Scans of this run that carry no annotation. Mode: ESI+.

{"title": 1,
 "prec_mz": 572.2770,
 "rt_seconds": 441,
 "mz_values": [87.0449,114.0968,157.0495,201.1955,207.0623,207.1385,208.0639,229.0530,229.1418,244.0993,247.1447,254.9969,268.1396,315.1919,328.2269,342.1802,348.1584,361.0178,367.0328,373.2198,376.2846,383.3100,405.1149,457.0855,494.1634,513.3527,514.1834,518.7491,538.9966,545.3901,558.3846,572.2847],
 "intensity_values": [0.15,0.13,0.17,0.13,0.38,0.20,0.26,0.13,0.21,0.13,0.29,0.17,0.19,0.14,0.25,0.18,0.15,0.14,0.17,0.22,0.15,0.12,0.13,0.23,0.14,0.20,0.12,0.14,0.14,0.19,0.13,1.00]}

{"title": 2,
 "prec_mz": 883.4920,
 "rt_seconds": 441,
 "mz_values": [363.1013,380.1637,413.2304,430.2156,454.2321,459.2261,462.9913,511.9002,512.1831,543.0961,552.1090,580.2922,607.3491,620.3501,621.1490,635.3608,660.1996,675.1797,685.4427,689.1678,690.2988,714.3292,717.7545,794.7129,802.4615,802.7260,837.4442,843.0657,862.2833,866.4116,867.4767,869.4800,874.6653,878.3956,878.9990,883.4909],
 "intensity_values": [0.01,0.02,0.02,0.02,0.02,0.01,0.02,0.02,0.03,0.02,0.02,0.04,0.02,0.02,0.01,0.03,0.02,0.02,0.02,0.01,0.02,0.02,0.02,0.02,0.02,0.02,0.02,0.02,0.02,0.02,0.02,0.02,0.03,0.02,0.02,1.00]}

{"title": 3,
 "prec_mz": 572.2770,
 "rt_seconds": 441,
 "mz_values": [90.0686,125.0978,133.0873,143.1265,147.0786,169.0803,179.0288,207.0769,208.0607,209.0719,248.0994,279.1698,348.1527,353.0035,407.0757,422.9701,436.1176,441.1570,454.8074,469.0927,472.3511,491.1306,491.2461,498.7638,526.3336,536.2360,540.2032,554.2820,554.3925,562.2454],
 "intensity_values": [0.18,0.13,0.21,0.19,0.16,0.14,0.46,0.36,0.16,0.13,0.15,0.15,0.19,0.18,0.17,0.14,0.19,0.18,0.32,0.22,1.00,0.19,0.31,0.15,0.20,0.17,0.14,0.36,0.13,0.12]}

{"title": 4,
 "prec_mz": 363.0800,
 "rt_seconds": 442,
 "mz_values": [121.0257,133.0288,149.0242,150.0252,177.1348,189.0546,199.1143,207.0667,233.1252,248.1280,305.0624],
 "intensity_values": [0.03,0.02,1.00,0.04,0.04,0.24,0.02,0.44,0.03,0.02,0.04]}

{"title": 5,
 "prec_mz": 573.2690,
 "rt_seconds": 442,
 "mz_values": [113.0631,149.0205,179.0346,229.0453,230.1086,234.1770,243.0990,281.1724,305.1047,306.1322,309.9043,321.6997,325.1925,348.1458,352.9855,353.0019,367.2673,374.7273,380.2831,407.1247,409.2756,411.0411,412.0505,418.0651,433.2195,441.2701,446.3526,461.8323,469.0749,469.0958,470.0798,474.1178,493.0822,500.7979,530.3381,555.4490],
 "intensity_values": [0.14,0.23,0.14,0.21,0.19,0.21,0.18,0.15,0.22,0.14,0.14,0.37,0.20,0.13,0.24,0.25,0.14,0.13,0.17,0.14,0.14,0.14,0.28,0.17,0.18,0.19,0.19,0.13,1.00,0.40,0.15,0.32,0.15,0.15,0.24,0.20]}

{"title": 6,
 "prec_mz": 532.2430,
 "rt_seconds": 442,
 "mz_values": [161.0634,166.0594,185.1784,201.0810,208.0668,237.1274,254.1292,259.0688,261.1141,261.1247,271.0491,277.1070,282.1165,292.0914,300.2702,309.0526,309.0752,313.1451,316.2440,320.1832,326.1378,333.0699,333.1387,351.1870,375.1572,401.1475,427.1724,432.2870,437.0733,455.1049,461.2820,474.2262,475.0894,477.7085,514.2434,515.2941],
 "intensity_values": [0.33,0.35,0.39,0.37,0.50,0.52,0.55,0.54,0.35,0.61,0.33,0.41,0.47,0.76,0.38,0.56,0.49,0.53,0.54,0.40,0.48,0.37,0.49,0.32,0.39,0.32,0.35,0.48,0.70,0.32,0.55,1.00,0.40,0.33,0.45,0.93]}

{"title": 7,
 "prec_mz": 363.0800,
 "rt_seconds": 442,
 "mz_values": [99.0037,99.0138,121.0240,121.0285,138.0630,149.0228,157.0467,163.1161,180.1502,181.0855,189.0527,189.0652,190.0560,207.0614,207.0744,237.1500,248.1553,249.0853,263.0296,264.1271,278.1831,279.8937,282.1836,294.0822,305.8929,318.2511,322.1750,328.2146,331.0326,345.3185],
 "intensity_values": [0.03,0.06,0.05,0.03,0.03,1.00,0.04,0.03,0.02,0.02,0.13,0.03,0.03,0.16,0.17,0.04,0.02,0.04,0.03,0.04,0.02,0.02,0.02,0.02,0.02,0.02,0.03,0.03,0.04,0.03]}

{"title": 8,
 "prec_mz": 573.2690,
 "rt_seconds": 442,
 "mz_values": [97.0332,149.0319,171.0102,179.1142,191.1474,207.0623,243.0413,265.1084,265.1557,283.1822,343.2417,345.2155,352.9998,353.9980,355.0962,358.1118,375.1395,407.1384,411.0484,411.0710,433.7105,442.2760,469.0756,469.0943,470.0898,476.2478,494.1042,532.6313,543.2915,553.2709,555.2377,556.3792,573.2775],
 "intensity_values": [0.04,0.10,0.04,0.05,0.07,0.09,0.06,0.05,0.10,0.06,0.07,0.04,0.08,0.06,0.05,0.05,0.04,0.04,0.06,0.08,0.04,0.07,0.46,0.32,0.23,0.07,0.08,0.09,0.04,0.07,0.06,0.08,1.00]}

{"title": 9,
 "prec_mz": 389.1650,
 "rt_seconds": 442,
 "mz_values": [93.0690,114.0901,133.1059,145.1031,147.0863,154.1274,160.1137,161.1005,163.0801,179.0743,198.1176,207.0212,211.1573,219.0651,221.0890,225.1437,229.1558,231.1394,235.0292,235.1274,235.1390,241.0619,262.1639,289.1078,291.2089,298.0820,307.2028,311.1074,313.1854,329.1737,333.2107,347.1340,349.1645,371.2523,372.1879,372.2548],
 "intensity_values": [0.29,0.49,0.68,0.58,0.31,0.41,0.29,1.00,0.36,0.59,0.29,0.35,0.54,0.31,0.29,0.42,0.33,0.27,0.36,0.26,0.58,0.26,0.29,0.42,1.00,0.30,0.39,0.50,0.27,0.33,0.34,0.36,0.38,0.52,0.28,0.28]}

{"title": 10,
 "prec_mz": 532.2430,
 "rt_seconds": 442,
 "mz_values": [116.0864,119.0842,133.0883,149.0256,207.0694,223.1053,225.0367,255.1032,265.0980,265.1060,275.1651,314.1224,315.1598,322.2230,325.0492,333.2814,354.2232,359.0261,392.2045,398.2728,416.9737,437.0686,442.2957,446.3009,455.0961,471.1685,472.2462,475.1049,489.2888,532.2421],
 "intensity_values": [0.40,0.28,0.25,0.43,0.30,0.25,0.40,0.30,0.37,0.80,0.27,0.27,0.27,0.42,0.24,0.47,0.35,0.25,0.33,0.29,0.30,0.33,0.29,0.30,0.77,0.32,0.35,0.46,0.24,1.00]}

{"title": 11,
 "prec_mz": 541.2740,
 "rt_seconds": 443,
 "mz_values": [119.0933,146.1153,149.0291,167.1041,177.1010,179.1109,189.0239,200.1066,207.0649,252.1645,261.1072,265.1084,267.1230,277.1205,294.2066,299.2405,305.1800,313.8140,314.0973,316.1548,319.1775,339.2191,348.1695,354.3130,375.3237,383.0472,387.2049,410.0064,464.2544,465.2713,470.3597,479.2557,481.0039],
 "intensity_values": [0.25,0.25,0.22,0.20,0.46,0.19,0.38,0.38,0.52,0.24,0.18,1.00,0.27,0.28,0.25,0.22,0.19,0.23,0.28,0.22,0.25,0.23,0.18,0.23,0.22,0.20,0.26,0.52,0.29,0.27,0.24,0.19,0.20]}

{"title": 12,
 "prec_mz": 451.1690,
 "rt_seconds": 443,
 "mz_values": [111.0536,119.0570,155.0699,181.1256,189.0812,205.0807,205.1331,216.1492,235.1306,236.1418,238.1108,254.1570,266.1780,266.1965,275.1538,279.1940,291.1349,292.1507,295.1171,309.2510,317.1462,324.1614,331.1593,337.1333,340.1625,349.1520,363.0938,363.1656,368.9955,404.2764,405.2752,406.1346,408.2511,420.2410,423.1613,433.3202],
 "intensity_values": [0.36,0.27,0.38,0.26,0.56,0.37,0.42,0.31,0.42,0.28,1.00,0.42,0.37,0.53,0.37,0.48,0.67,0.36,0.34,0.42,0.28,0.27,0.34,0.35,0.34,0.58,0.33,0.31,0.49,0.30,0.46,0.39,0.91,0.31,0.46,0.31]}

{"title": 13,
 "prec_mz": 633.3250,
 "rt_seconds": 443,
 "mz_values": [121.0299,133.0835,136.0549,173.0972,175.1217,177.1193,189.1061,197.0479,258.1515,278.0760,285.1119,320.1545,321.0462,348.1867,355.2534,379.1301,407.1688,435.8013,451.2193,487.2280,530.3326,534.1875,535.1463,580.3624,589.0579,627.3160,633.3310],
 "intensity_values": [0.11,0.05,0.05,0.05,0.10,0.05,0.05,0.06,0.14,0.05,0.06,0.06,0.07,0.06,0.05,0.05,0.05,0.11,0.05,0.07,0.05,0.05,0.06,0.05,0.06,0.08,1.00]}

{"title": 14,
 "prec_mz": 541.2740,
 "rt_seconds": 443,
 "mz_values": [114.0940,122.1036,143.0472,146.0491,149.0285,185.0844,195.1482,207.0637,207.1264,217.1094,250.1536,265.1181,267.1118,279.0022,289.2069,306.1015,326.9946,329.1848,368.9748,393.1224,405.2149,427.0229,428.0233,439.1940,441.8123,444.3399,461.2504,463.2117,477.2610,483.5640,484.0461,493.2591,495.2379,497.2767,524.2560],
 "intensity_values": [0.46,0.23,0.31,0.30,0.25,0.30,0.26,0.42,0.75,0.27,0.23,0.67,0.26,0.23,0.24,0.31,0.28,0.28,1.00,0.24,0.42,0.23,0.25,0.42,0.31,0.22,0.31,0.24,0.26,0.35,0.27,0.38,0.24,0.49,0.23]}

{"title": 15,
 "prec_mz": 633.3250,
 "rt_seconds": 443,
 "mz_values": [110.0749,207.0640,209.0576,228.1668,235.0931,268.1569,276.0675,281.1465,296.1362,305.1097,338.2115,347.0892,367.1994,371.1550,384.2005,417.2868,438.2933,468.7000,487.7654,491.7710,505.4115,509.2624,529.7012,533.0579,542.2642,556.1523,585.3455,593.7914,593.8602,597.3654,610.2911,616.2664],
 "intensity_values": [0.37,1.00,0.39,0.42,0.40,0.33,0.48,0.34,0.35,0.35,0.32,0.62,0.42,0.38,0.81,0.46,0.40,0.48,0.46,0.36,0.49,0.43,0.51,0.35,0.43,0.32,0.73,0.51,0.42,0.43,0.34,0.39]}

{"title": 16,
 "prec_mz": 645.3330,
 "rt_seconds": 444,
 "mz_values": [149.0247,151.0842,157.0480,157.0556,181.1092,207.0626,247.0912,249.1386,265.1050,265.1165,281.0952,282.1104,300.1285,369.0971,371.2143,383.1526,387.2247,413.1166,413.1331,414.1277,453.1507,471.1679,481.0830,488.1837,511.1444,541.1706,563.2601,565.1220,585.2271,588.1776,594.8306,605.0217,628.1981],
 "intensity_values": [0.20,0.27,1.00,0.67,0.20,0.64,0.28,0.29,0.68,0.18,0.18,0.34,0.17,0.35,0.18,0.34,0.48,0.35,0.79,0.44,0.41,0.30,0.20,0.18,0.31,0.24,0.30,0.22,0.20,0.20,0.18,0.21,0.20]}

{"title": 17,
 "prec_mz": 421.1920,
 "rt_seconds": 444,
 "mz_values": [87.0488,109.1005,109.1086,113.0687,119.0854,125.0947,130.0619,157.0495,161.1013,195.1633,206.0909,209.0792,209.0918,209.1600,212.0858,215.0855,215.1030,217.0938,219.1455,224.1020,247.1030,258.1704,258.2295,277.1797,303.1355,328.1975,340.2149,362.1900,363.1737,368.2332,375.2205,381.1982,399.3712,403.1221,410.3239,421.1868],
 "intensity_values": [0.13,0.11,0.12,0.08,0.08,0.09,0.08,0.11,0.09,0.18,0.12,1.00,0.25,0.09,0.11,0.12,0.19,0.10,0.12,0.09,0.14,0.16,0.10,0.11,0.08,0.15,0.08,0.11,0.10,0.08,0.36,0.25,0.08,0.09,0.08,0.24]}

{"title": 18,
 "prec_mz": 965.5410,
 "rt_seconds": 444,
 "mz_values": [139.9205,153.0884,154.0324,163.0788,401.1526,428.1615,437.1923,445.1196,479.2570,496.2487,511.1515,513.2758,518.5779,539.8456,551.1178,552.2498,583.7793,593.3289,670.2932,699.6491,749.1084,770.3602,804.9233,859.5406,883.5903,908.9228,920.7823,925.3911,927.7916,931.4875,946.4947,947.1088,948.5559,948.6111,949.5469,965.5303],
 "intensity_values": [0.02,0.02,0.03,0.03,0.02,0.02,0.02,0.02,0.02,0.04,0.02,0.02,0.09,0.02,0.02,0.02,0.02,0.02,0.02,0.02,0.02,0.03,0.03,0.03,0.02,0.02,0.03,0.02,0.04,0.02,0.03,0.02,0.02,0.04,0.04,1.00]}

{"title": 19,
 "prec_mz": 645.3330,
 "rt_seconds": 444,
 "mz_values": [157.0517,187.0834,207.0657,208.0762,215.0928,229.0592,247.1051,265.1010,266.1149,353.2182,355.0853,363.1132,397.4616,413.1243,419.1765,471.1656,471.1854,472.1998,523.1426,524.2872,541.1632,551.8648,569.3062,587.3213,627.3546,629.1740,636.3437,637.3409],
 "intensity_values": [0.51,0.12,0.57,0.19,0.14,0.16,0.24,0.30,0.14,0.14,0.71,0.11,0.15,1.00,0.11,0.26,0.21,0.14,0.17,0.17,0.17,0.14,0.12,0.10,0.15,0.32,0.11,0.36]}

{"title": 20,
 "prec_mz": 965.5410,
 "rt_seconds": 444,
 "mz_values": [165.0956,169.1005,183.1107,259.1598,265.1456,365.1687,394.2635,411.0565,469.1396,477.2043,481.2530,513.1666,527.2210,533.2522,542.2498,566.1535,589.1406,602.2285,624.8521,666.2729,670.5726,719.4208,719.4579,764.2285,805.6490,810.8063,827.0913,855.9662,891.0781,901.0976,931.2329,941.1825,948.1518,956.5204,960.4048,965.5367],
 "intensity_values": [0.04,0.02,0.02,0.02,0.02,0.02,0.02,0.03,0.03,0.02,0.02,0.03,0.02,0.02,0.03,0.03,0.03,0.02,0.03,0.02,0.04,0.02,0.02,0.02,0.02,0.03,0.02,0.03,0.02,0.04,0.02,0.02,0.02,0.02,0.03,1.00]}

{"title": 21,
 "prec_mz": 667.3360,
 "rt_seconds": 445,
 "mz_values": [166.1243,207.0650,235.1384,235.1816,265.1099,290.0915,296.1408,305.1452,311.1844,350.1547,377.1794,403.1203,442.2592,456.5399,457.1868,489.2152,502.4881,508.3856,512.1627,512.1724,553.0632,554.2563,577.2206,623.3502,627.1028,638.3319,638.8337,648.8549,650.3676,653.9794,658.8224,659.3555],
 "intensity_values": [0.35,0.66,0.46,0.41,0.71,0.53,0.39,0.40,0.35,0.90,0.34,0.40,0.34,0.79,0.34,0.35,0.39,0.45,1.00,0.40,0.37,0.34,0.35,0.64,0.33,0.57,0.44,0.57,0.37,0.59,0.33,0.42]}

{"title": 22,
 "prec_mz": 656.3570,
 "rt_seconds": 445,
 "mz_values": [99.0452,133.0891,189.1347,232.1015,234.1964,257.1161,269.1069,282.0980,285.1769,293.0945,295.1670,337.0797,340.2102,357.1908,391.2206,397.2247,431.1300,459.8823,471.1563,474.9862,481.1995,483.9455,526.7256,546.1313,554.0279,568.2266,572.2693,597.2360,621.3454,625.7592,638.2980,639.3539,651.1027,651.5535,656.3601],
 "intensity_values": [0.16,0.16,0.08,0.08,0.07,0.08,0.08,0.08,0.07,0.10,0.08,0.07,0.16,0.19,0.08,0.13,0.07,0.14,0.11,0.07,0.09,0.07,0.11,0.08,0.07,0.07,0.09,0.07,0.12,0.07,0.11,0.13,0.13,0.08,1.00]}

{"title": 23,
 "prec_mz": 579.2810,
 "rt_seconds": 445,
 "mz_values": [135.0487,186.1200,191.1411,197.0480,207.0632,208.1363,211.0794,265.1107,281.1176,283.1415,295.1607,305.1568,313.1273,355.1466,355.2340,455.2054,492.2596,508.2669,511.1574,512.1820,525.3026,543.3644,562.3110],
 "intensity_values": [0.44,0.29,0.40,0.32,0.36,0.27,0.29,0.34,0.23,0.32,0.36,0.24,0.23,0.26,0.42,0.24,0.32,0.29,1.00,0.27,0.27,0.25,0.43]}

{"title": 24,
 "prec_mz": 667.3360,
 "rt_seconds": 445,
 "mz_values": [107.0109,208.0650,241.0688,249.1401,309.1372,343.1873,346.1694,367.1894,368.7106,383.1000,389.1146,396.1714,398.2143,403.1673,407.1013,416.0475,439.2520,460.2562,465.1675,485.1562,511.1729,512.2010,519.2714,527.6871,533.3016,537.9203,547.0715,560.3037,564.1907,567.3014,585.0596,633.8539,649.2698,650.4233,659.1320,660.5698],
 "intensity_values": [0.43,0.55,0.43,0.75,1.00,0.58,0.75,0.68,0.42,0.54,0.69,0.42,0.42,0.46,0.42,0.42,0.43,0.83,0.63,0.74,0.69,0.46,0.48,0.85,0.43,0.83,0.42,0.43,0.48,0.46,0.46,0.55,0.60,0.51,0.58,0.46]}

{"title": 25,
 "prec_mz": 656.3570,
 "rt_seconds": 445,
 "mz_values": [87.0478,133.0902,181.0865,188.1058,207.0623,214.1015,238.1919,324.2279,349.0562,364.1333,372.1606,382.1498,399.1689,406.1308,417.1760,426.2214,429.2094,453.1099,463.2203,489.4646,490.3940,510.7806,524.3198,525.8676,532.1786,557.3365,574.3208,609.3417,626.3550,638.2861,639.3640,640.3365],
 "intensity_values": [0.35,0.31,0.23,0.29,0.48,0.23,0.28,0.27,0.28,0.24,0.26,0.26,0.26,0.33,0.26,0.42,0.64,0.35,1.00,0.78,0.56,0.29,0.57,0.23,0.22,0.26,0.26,0.47,0.43,0.26,0.72,0.22]}

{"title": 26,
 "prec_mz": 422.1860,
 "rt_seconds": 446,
 "mz_values": [100.1191,109.1050,119.0910,121.1096,134.0724,139.0379,147.1272,149.0186,199.0544,205.0873,205.1180,207.1353,209.0800,209.0896,210.0787,223.0926,224.0434,224.1138,236.1830,251.0097,275.1433,298.1943,305.2272,340.0428,340.2166,354.2158,362.1989,375.2135,376.1450,377.1714,377.2416,379.1218,379.2067,381.1483,390.3259,422.1821],
 "intensity_values": [0.26,0.20,0.31,0.32,0.23,0.36,0.20,0.35,0.20,0.22,0.26,0.32,1.00,0.25,0.35,0.22,0.23,0.48,0.27,0.20,0.21,0.20,0.26,0.21,0.30,0.23,0.45,0.21,0.23,0.32,0.55,0.31,0.23,0.33,0.21,0.23]}

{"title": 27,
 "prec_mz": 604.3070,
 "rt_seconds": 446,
 "mz_values": [112.1142,141.1117,149.0302,193.0494,202.0646,205.0904,207.0546,207.0652,229.0577,257.1407,265.1090,268.1385,303.1348,307.1107,322.1718,327.1747,335.1902,365.1993,381.1869,403.2295,404.2276,406.7072,413.1325,418.2342,421.2023,422.1186,427.1991,449.2149,520.2083,529.7197,531.3110,543.3358,559.2310,559.3204,565.1387,567.8708],
 "intensity_values": [0.24,0.26,0.24,0.28,0.34,0.69,0.27,1.00,0.25,0.23,0.66,0.20,0.20,0.28,0.24,0.49,0.24,0.38,0.21,0.24,0.21,0.22,0.33,0.26,0.29,0.27,0.28,0.24,0.23,0.22,0.36,0.27,0.21,0.32,0.31,0.61]}

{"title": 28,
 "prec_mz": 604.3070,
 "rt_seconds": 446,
 "mz_values": [98.1043,116.1087,119.0904,157.0530,207.0651,208.0689,248.1379,261.0413,265.1012,265.1123,310.1693,314.1521,319.0869,321.1311,334.1479,339.2310,348.6519,349.2038,381.1731,411.1140,413.1131,414.7002,431.2347,435.1883,460.0260,462.2196,480.2948,496.6640,558.2667,565.1013,567.0831,569.2540,587.3312,593.2469],
 "intensity_values": [0.08,0.08,0.12,0.11,1.00,0.16,0.12,0.14,0.29,0.68,0.19,0.11,0.11,0.09,0.18,0.10,0.09,0.10,0.11,0.13,0.09,0.10,0.10,0.09,0.17,0.11,0.10,0.09,0.14,0.12,0.09,0.12,0.11,0.10]}

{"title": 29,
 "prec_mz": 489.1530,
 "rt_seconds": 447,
 "mz_values": [121.0286,149.0242,149.0332,150.0251,162.1385,189.0540,189.0649,207.0652,207.0779,208.0676,208.0770,247.0959,251.0919,265.1063,265.1219,266.0973,266.1118,287.1357,297.0285,297.0389,297.0555,323.1511,355.0827,356.0822,413.1165,413.1325,414.1139],
 "intensity_values": [0.05,0.73,0.19,0.05,0.04,0.14,0.04,1.00,0.16,0.05,0.05,0.09,0.02,0.08,0.04,0.02,0.04,0.03,0.04,0.09,0.05,0.05,0.63,0.03,0.10,0.08,0.02]}

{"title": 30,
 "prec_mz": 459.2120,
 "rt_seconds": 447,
 "mz_values": [91.0616,125.0576,139.0849,152.1165,175.1226,184.1707,186.0923,191.0832,192.0500,207.0683,220.1373,227.0774,228.1651,229.0583,254.1139,259.1287,260.1444,265.1096,265.1190,301.2637,309.1241,315.1183,315.1281,317.2390,329.1534,333.1318,334.1312,336.1290,342.1205,382.6697,383.1140,386.7621,390.9572,396.1998,419.1069,441.2723],
 "intensity_values": [0.67,0.40,0.58,0.39,0.59,0.37,0.41,0.45,0.37,0.59,0.37,0.40,0.78,0.46,0.49,0.48,0.40,0.90,0.48,0.72,0.63,0.60,0.64,0.54,0.55,1.00,0.54,0.69,0.40,0.42,0.51,0.61,0.49,0.42,0.54,0.48]}

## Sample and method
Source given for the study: cover crops
Preparation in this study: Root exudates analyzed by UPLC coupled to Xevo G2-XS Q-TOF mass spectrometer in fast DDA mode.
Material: root exudate
Title: CoverCrop RootExudates LCMS/MS DDA
